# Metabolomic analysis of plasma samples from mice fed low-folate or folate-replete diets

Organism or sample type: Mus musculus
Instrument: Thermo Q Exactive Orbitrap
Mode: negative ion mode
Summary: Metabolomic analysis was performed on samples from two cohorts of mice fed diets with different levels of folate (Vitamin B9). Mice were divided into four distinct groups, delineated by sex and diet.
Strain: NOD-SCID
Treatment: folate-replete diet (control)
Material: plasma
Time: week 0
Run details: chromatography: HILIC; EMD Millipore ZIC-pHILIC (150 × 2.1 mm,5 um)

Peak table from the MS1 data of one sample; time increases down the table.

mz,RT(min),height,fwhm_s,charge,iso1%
79.957,2.48,2.0e5,15,-,-
364.141,2.48,5.6e4,37,-,-
223.799,2.48,3.9e4,15,-,-
141.067,2.48,3.6e4,22,-,-
241.977,2.48,3.4e4,8,-,-
144.103,2.50,5.9e4,14,-,-
794.560,2.50,5.1e4,28,-,-
147.046,2.50,4.3e4,25,-,-
757.564,2.50,3.9e4,27,-,-
116.960,2.50,3.7e4,16,-,-
172.966,2.50,3.5e4,9,-,-
226.182,2.50,3.4e4,41,-,-
136.017,2.52,4.7e4,14,-,-
111.045,2.52,3.8e4,101,-,-
199.135,2.52,3.3e4,15,-,-
151.040,2.54,2.1e5,40,-,-
74.991,2.54,9.8e4,25,-,-
248.974,2.54,9.5e4,254,-,-
130.088,2.54,9.3e4,38,-,-
182.083,2.54,6.4e4,32,-,-
92.022,2.54,5.4e4,20,-,-
93.019,2.54,4.5e4,14,-,-
203.998,2.54,4.4e4,8,-,-
127.052,2.54,4.0e4,109,-,-
93.001,2.54,3.6e4,27,-,-
790.545,2.54,3.3e4,11,-,-
194.083,2.54,3.1e4,7,-,-
165.056,2.56,2.8e5,22,-,-
171.013,2.56,9.1e4,18,-,-
125.061,2.56,5.1e4,35,-,-
261.150,2.56,4.6e4,64,-,-
136.041,2.56,4.4e4,19,-,-
888.572,2.56,4.0e4,88,-,-
151.052,2.56,3.3e4,11,-,-
140.036,2.56,3.1e4,33,-,-
224.023,2.58,1.5e5,29,-,-
139.113,2.58,3.9e4,44,-,-
187.062,2.60,7.5e4,34,-,-
395.993,2.60,6.5e4,21,-,-
180.034,2.60,4.7e4,18,-,-
